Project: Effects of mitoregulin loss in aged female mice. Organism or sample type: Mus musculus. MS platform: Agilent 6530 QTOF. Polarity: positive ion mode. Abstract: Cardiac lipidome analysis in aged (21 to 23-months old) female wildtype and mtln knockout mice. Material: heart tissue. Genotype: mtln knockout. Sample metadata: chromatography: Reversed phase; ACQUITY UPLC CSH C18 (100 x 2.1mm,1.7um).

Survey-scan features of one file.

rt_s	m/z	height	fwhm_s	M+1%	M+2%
515	1550.210	1.4e4	6	89	48
515	1547.238	8.6e3	7	102	58
515	1572.199	4.0e3	7	-	-
515	1569.206	3.9e3	11	95	-
515	796.109	3.0e3	6	55	84
516	850.632	2.0e4	9	52	-
517	1189.909	2.1e3	7	110	-
518	1623.220	2.3e3	12	85	-
518	1193.411	1.8e3	8	140	-
518	371.284	1.4e4	6	48	-
518	889.733	3.6e3	10	58	-
518	1568.189	2.6e3	11	-	-
518	1588.198	2.2e3	6	-	-
518	1529.165	1.8e3	6	102	-
519	792.600	1.8e4	6	-	-
519	826.584	1.3e4	12	51	-
519	1599.232	1.0e4	7	73	37
519	799.613	8.8e3	9	84	-
519	1598.209	8.4e3	7	-	-
519	811.104	7.6e3	9	-	-
519	755.579	6.6e3	7	35	-
519	372.283	6.0e3	6	43	-
519	1013.716	4.0e3	6	76	30
519	916.471	3.8e3	14	73	44
519	875.717	3.0e3	10	-	-
519	1581.194	2.0e3	13	115	-
520	1573.249	7.3e3	5	101	56
520	1516.167	4.4e3	6	92	52
520	879.593	3.5e3	14	-	-
520	1622.223	2.7e3	9	-	-
520	1538.157	2.2e3	6	106	-
520	833.649	1.6e4	11	-	-
520	858.100	3.7e3	6	128	-
520	684.204	3.0e3	6	66	51
520	1595.217	2.8e3	10	105	98
520	572.404	2.8e3	6	109	-
521	822.124	1.8e3	9	-	-
522	820.590	2.1e4	7	52	-
522	673.490	6.8e3	11	74	-
522	1007.605	5.4e3	5	64	56
